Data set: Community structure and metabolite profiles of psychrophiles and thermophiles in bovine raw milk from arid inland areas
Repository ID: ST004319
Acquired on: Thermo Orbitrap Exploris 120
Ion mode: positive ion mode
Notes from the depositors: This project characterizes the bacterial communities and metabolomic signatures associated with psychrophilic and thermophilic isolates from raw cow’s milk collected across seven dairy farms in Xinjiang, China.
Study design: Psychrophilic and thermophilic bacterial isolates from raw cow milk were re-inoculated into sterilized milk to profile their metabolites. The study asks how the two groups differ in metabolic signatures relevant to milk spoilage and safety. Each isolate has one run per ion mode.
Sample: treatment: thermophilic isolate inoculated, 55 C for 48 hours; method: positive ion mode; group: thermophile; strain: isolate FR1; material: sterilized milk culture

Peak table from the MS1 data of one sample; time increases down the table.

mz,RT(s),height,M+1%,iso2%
665.448,368,2.8e5,-,-
402.395,368,1.5e5,-,-
111.117,368,1.4e5,-,-
597.901,369,6.3e5,-,-
619.914,369,5.2e5,-,-
595.925,369,4.6e5,36,-
199.170,369,2.2e5,-,-
429.793,369,2.1e5,54,-
734.509,369,1.9e5,70,-
302.270,369,1.9e5,-,-
472.314,369,1.7e5,-,-
312.363,369,1.1e5,-,-
737.489,369,1.1e5,-,-
919.739,369,1.1e5,-,-
277.180,369,1.1e5,-,-
331.181,369,1.0e5,-,-
584.439,369,7.4e5,76,-
586.914,369,6.2e5,65,-
575.924,369,1.9e5,57,-
578.397,369,1.6e5,-,-
444.180,369,1.4e5,-,-
602.322,369,1.1e5,-,-
422.198,369,2.0e5,39,-
647.391,369,1.9e5,-,-
625.409,369,1.4e5,-,-
497.671,369,1.2e5,-,-
553.911,370,2.7e5,68,-
661.407,370,1.9e5,-,-
320.257,370,1.6e5,-,-
459.817,370,1.5e5,-,-
639.421,370,1.8e5,-,-
550.888,370,1.3e5,-,-
461.794,370,1.1e5,-,-
572.901,370,1.1e5,-,-
578.898,370,1.1e5,-,-
531.899,370,3.7e5,74,-
280.264,370,2.6e5,-,-
736.988,370,1.4e5,-,-
299.259,370,1.3e5,-,-
439.309,371,1.9e5,53,-
528.875,371,1.4e5,-,-
223.064,371,6.2e5,-,-
573.912,371,5.7e5,-,-
509.886,371,5.4e5,62,-
598.403,371,4.5e5,40,-
297.083,371,4.0e5,-,-
447.823,371,3.9e5,61,-
326.379,371,3.6e5,-,-
350.343,371,2.6e5,-,-
714.974,371,2.0e5,88,-
368.354,371,1.9e5,-,-
506.861,371,1.8e5,-,-
526.396,371,1.6e5,-,-
589.389,371,1.5e5,-,-
237.186,371,1.3e5,-,-
484.849,371,1.3e5,-,-
590.394,371,1.3e5,-,-
482.370,371,1.1e5,-,-
974.739,371,3.8e5,52,-
712.496,371,3.6e5,-,-
509.856,371,2.7e5,80,-
556.383,371,2.5e5,-,-
461.292,371,2.5e5,-,-
203.180,371,2.2e5,-,-
422.335,371,1.6e5,-,-
487.873,371,6.1e5,58,-
709.474,371,3.1e5,46,-
894.639,371,2.2e5,50,-
477.854,371,2.0e5,-,-
600.378,371,1.9e5,-,-
450.301,371,1.8e5,51,-
407.849,371,1.5e5,-,-
299.063,371,1.0e5,-,-
930.712,372,6.4e5,52,17
430.346,372,4.3e5,-,-
850.547,372,1.9e5,-,-
453.363,372,1.2e5,-,-
443.846,372,4.2e5,59,-
379.337,372,4.0e5,-,-
399.820,372,1.9e5,-,-
487.841,372,1.7e5,-,-
465.859,372,5.2e5,51,-
850.612,372,3.5e5,45,-
338.370,372,3.1e5,-,-
578.366,372,2.1e5,-,-
408.333,372,1.5e5,-,-
599.406,372,1.0e5,-,-
660.491,373,7.6e5,38,19
452.360,373,6.6e5,63,-
410.811,373,4.9e5,42,-
321.316,373,4.8e5,-,-
703.577,373,3.3e5,-,-
421.833,373,3.2e5,-,-
690.481,373,2.9e5,55,-
398.843,373,2.5e5,-,-
908.668,373,2.1e5,52,-
430.848,373,1.9e5,-,-
567.374,373,1.7e5,54,-
643.464,373,1.7e5,-,-
556.884,373,1.6e5,-,-
952.695,373,1.4e5,-,-
575.385,373,1.3e5,-,-
298.348,373,1.2e5,-,-
432.824,373,5.3e5,57,-
439.279,373,2.9e5,-,-
545.362,373,1.8e5,-,-
371.317,373,1.4e5,-,-
733.564,373,1.3e5,-,-
497.337,373,1.1e5,-,-
309.328,373,6.0e5,20,-
576.390,373,5.2e5,-,-
621.420,373,4.7e5,-,-
386.328,373,4.1e5,-,-
380.353,373,4.0e5,29,-
864.640,373,2.6e5,50,-
712.998,373,2.5e5,51,-
399.349,373,2.1e5,-,-
759.574,373,1.8e5,-,-
428.288,373,1.6e5,55,-
388.798,373,1.6e5,-,-
455.840,373,1.5e5,-,-
855.567,373,1.4e5,-,-
337.275,373,1.0e5,-,-
434.323,373,5.9e5,55,-
425.810,373,3.4e5,54,-
424.378,373,3.1e5,-,-
574.414,373,2.4e5,-,-
599.438,373,2.3e5,-,-
454.427,373,2.0e5,-,-
578.867,373,2.0e5,-,-
446.422,373,1.8e5,-,-
437.804,373,1.6e5,-,-
630.444,373,1.5e5,-,-
756.611,373,1.3e5,-,-
556.532,373,1.1e5,-,-
251.150,374,2.2e5,-,-
802.690,374,1.3e5,-,-
700.498,374,1.2e5,-,-
251.201,374,3.6e5,-,-
690.985,374,3.2e5,-,-
692.961,374,3.0e5,44,-
385.334,374,2.7e5,49,-
554.878,374,2.4e5,-,-
546.369,374,2.3e5,-,-
820.614,374,2.3e5,52,-
688.534,374,2.2e5,-,-
439.780,374,1.2e5,-,-
239.150,374,1.2e5,-,-
545.863,374,1.1e5,-,-
668.972,374,4.1e5,-,-
623.531,374,3.4e5,27,-
556.353,374,2.7e5,66,-
269.212,374,2.6e5,-,-
732.560,374,2.6e5,-,-
776.588,374,2.2e5,52,-
644.508,374,1.8e5,-,-
671.951,374,1.7e5,-,-
622.425,374,1.5e5,-,-
221.191,374,1.4e5,-,-
529.463,374,1.3e5,-,-
322.320,374,1.2e5,-,-
520.141,374,1.1e5,-,-
425.381,374,1.1e5,-,-
325.238,375,3.3e5,-,-
347.220,375,3.3e5,-,-
534.370,375,3.0e5,50,-
523.348,375,2.5e5,-,-
307.228,375,2.0e5,-,-
788.674,375,2.0e5,-,-
808.588,375,1.4e5,-,-
681.971,375,1.4e5,-,-
669.475,375,1.4e5,-,-
386.210,375,1.3e5,-,-
223.989,375,7.2e5,-,-
417.297,375,2.5e5,-,-
586.419,375,2.3e5,-,-
414.241,375,2.1e5,-,-
560.710,375,1.6e5,88,-
413.379,375,1.3e5,-,-
530.042,375,1.0e5,-,-
578.500,375,5.8e5,-,-
554.376,375,5.1e5,20,-
369.183,375,3.8e5,-,-
577.394,375,3.2e5,-,-
391.166,375,3.0e5,-,-
534.475,375,2.8e5,47,-
552.400,375,2.6e5,-,-
209.154,375,2.4e5,-,-
403.796,375,1.9e5,-,-
111.117,375,1.5e5,-,-
127.112,375,1.5e5,-,-
328.226,375,1.3e5,-,-
542.391,375,2.1e5,-,-
490.448,375,1.6e5,-,-
659.957,375,1.4e5,-,-
668.471,376,6.0e5,-,-
344.317,376,3.6e5,-,-
730.539,376,1.2e5,-,-
446.404,376,6.2e5,32,-
498.365,376,2.7e5,-,-
415.289,376,2.3e5,-,-
811.541,376,2.3e5,-,-
534.841,376,2.0e5,-,-
531.694,376,2.0e5,-,-
546.035,376,1.8e5,-,-
985.646,376,1.7e5,-,-
637.944,376,1.7e5,-,-
406.274,376,1.3e5,-,-
338.308,376,1.2e5,-,-
629.932,376,1.1e5,-,-
742.539,376,1.1e5,-,-
528.412,376,5.8e5,29,-
533.367,376,2.4e5,-,-
512.357,376,2.1e5,73,-
503.321,376,1.4e5,-,-
359.242,376,1.3e5,-,-
651.444,376,1.2e5,-,-
670.948,377,4.4e5,-,-
855.502,377,2.6e5,-,-
483.200,377,1.6e5,-,-
511.386,377,1.1e5,-,-
648.935,377,5.8e5,42,-
806.586,377,5.4e5,-,-
833.520,377,3.9e5,55,-
454.339,377,3.6e5,-,-
459.294,377,3.3e5,-,-
530.387,377,2.9e5,-,-
532.864,377,2.2e5,-,-
744.555,377,2.0e5,-,-
386.365,377,1.8e5,-,-
427.212,377,1.8e5,-,-
555.412,377,1.6e5,-,-
704.581,377,1.4e5,-,-
523.849,377,1.4e5,-,-
812.546,377,1.2e5,-,-
789.559,377,1.1e5,-,-
197.118,377,7.5e5,12,-
534.340,377,2.8e5,-,-
113.096,377,2.8e5,-,-
417.265,377,2.0e5,52,-
115.076,377,1.7e5,-,-
129.091,377,1.5e5,-,-
749.535,377,1.1e5,-,-
356.353,377,5.1e5,21,-
263.238,377,1.7e5,-,-
490.846,377,1.4e5,-,-
440.319,377,1.3e5,-,-
920.742,377,1.2e5,-,-
381.207,377,1.2e5,-,-
320.257,378,6.7e5,17,-
484.386,378,4.6e5,36,-
651.412,378,1.6e5,-,-
640.423,378,1.6e5,-,-
638.446,378,1.6e5,-,-
521.872,378,1.2e5,-,-
646.457,378,6.8e5,79,-
529.885,378,6.5e5,-,-
410.312,378,2.1e5,-,-
515.366,378,1.3e5,-,-
392.187,378,1.2e5,-,-
423.181,378,1.0e5,-,-
342.338,378,5.4e5,20,-
415.268,378,4.2e5,-,-
489.341,378,2.5e5,-,-
391.247,378,2.5e5,-,-
531.360,378,2.4e5,-,-
661.406,378,2.1e5,-,-
501.836,378,1.3e5,-,-
766.009,378,1.2e5,-,-
446.422,379,7.6e5,33,-
510.350,379,6.2e5,-,-
414.788,379,4.4e5,-,-
649.437,379,3.9e5,-,-
517.018,379,1.9e5,60,-
627.925,379,1.9e5,-,-
639.424,379,1.6e5,-,-
529.708,379,1.5e5,-,-
197.154,379,1.3e5,-,-
423.333,379,1.0e5,-,-
440.359,379,4.7e5,25,-
445.314,379,3.0e5,-,-
490.344,379,2.7e5,-,-
615.931,379,2.2e5,-,-
380.340,379,1.4e5,-,-
340.286,379,1.2e5,-,-
351.254,379,1.1e5,-,-
498.857,379,4.4e5,69,-
629.430,379,1.6e5,-,-
595.067,379,1.3e5,-,-
508.373,379,2.9e5,-,-
371.242,379,1.4e5,-,-
237.222,379,1.1e5,-,-
651.914,379,1.0e5,-,-
291.196,380,7.1e5,25,-
255.233,380,3.0e5,-,-
807.590,380,2.4e5,-,-
502.008,380,2.2e5,-,-
395.283,380,1.5e5,-,-
499.860,380,1.0e5,-,-
276.160,380,7.3e5,20,-
886.490,380,4.5e5,65,-
763.564,380,3.3e5,-,-
768.518,380,2.4e5,-,-
501.336,380,2.3e5,-,-
768.557,380,1.2e5,-,-
764.033,380,1.2e5,77,-
327.215,380,1.1e5,-,-
526.433,380,1.0e5,-,-
518.336,380,1.0e5,-,-
371.317,380,1.0e5,-,-
372.348,380,2.5e5,-,-
787.671,381,3.4e5,-,-
674.484,381,3.1e5,-,-
477.345,381,2.4e5,-,-
743.995,381,2.4e5,56,-
629.399,381,2.0e5,73,-
616.433,381,1.6e5,-,-
217.159,381,1.4e5,-,-
393.241,381,1.1e5,-,-
354.933,381,1.0e5,-,-
443.208,381,1.0e5,-,-
379.307,381,1.0e5,-,-
814.690,381,4.6e5,-,-
767.515,381,4.5e5,-,-
401.289,381,3.8e5,24,-
512.326,381,3.1e5,57,-
397.202,381,2.9e5,-,-
741.519,381,2.7e5,-,-
605.913,381,2.5e5,-,-
203.180,381,2.4e5,-,-
516.684,381,2.2e5,-,-
490.814,381,1.9e5,-,-
502.343,381,1.7e5,-,-
485.859,381,7.5e5,-,-
626.922,381,6.4e5,81,-
407.347,381,2.7e5,-,-
603.434,381,2.5e5,-,-
396.333,381,2.3e5,-,-
430.391,381,2.1e5,-,-
585.905,381,1.7e5,-,-
706.330,381,1.6e5,-,-
414.229,381,1.6e5,-,-
607.418,381,1.6e5,78,-
590.403,381,1.3e5,-,-
503.660,381,1.3e5,-,-
182.962,381,1.0e5,-,-
593.918,382,2.4e5,-,-
419.184,382,2.1e5,-,-
479.321,382,2.1e5,-,-
392.342,382,1.9e5,-,-
711.285,382,1.4e5,-,-
745.532,382,1.2e5,-,-
425.197,382,1.0e5,-,-
440.411,382,5.1e5,29,-
476.844,382,4.6e5,-,-
327.079,382,4.6e5,19,-
722.482,382,2.3e5,-,-
742.019,382,2.1e5,-,-
625.937,382,1.0e5,-,-
563.172,382,4.0e5,30,-
681.214,382,2.5e5,65,-
459.357,382,6.6e5,30,-
309.077,382,5.3e5,-,-
699.224,382,3.6e5,48,-
720.005,382,3.2e5,-,-
438.379,382,2.1e5,-,-
235.206,382,1.9e5,-,-
603.422,382,1.8e5,-,-
580.058,382,1.4e5,110,-
447.605,382,1.4e5,-,-
191.144,382,1.2e5,-,-
291.066,382,1.0e5,-,-
488.337,383,5.8e5,-,-
478.245,383,5.0e5,28,-
437.375,383,3.8e5,-,-
506.276,383,3.3e5,-,-
837.212,383,3.2e5,52,26
594.419,383,1.9e5,-,-
357.262,383,1.6e5,-,-
607.888,383,1.6e5,-,-
952.681,383,1.3e5,-,-
564.066,383,1.2e5,-,-
723.488,383,6.0e5,41,-
701.506,383,2.3e5,-,-
585.404,383,2.3e5,-,-
219.196,383,2.0e5,-,-
702.509,383,1.8e5,-,-
241.178,383,1.7e5,-,-
479.823,383,1.1e5,-,-
374.268,383,3.8e5,-,-
251.165,383,2.7e5,-,-
468.331,383,2.2e5,-,-
397.346,383,1.7e5,-,-
596.898,383,1.2e5,-,-
824.656,383,1.1e5,-,-
771.517,383,1.0e5,-,-
710.991,383,1.0e5,-,-
399.361,384,3.6e5,25,-
423.181,384,2.0e5,-,-
563.893,384,1.5e5,-,-
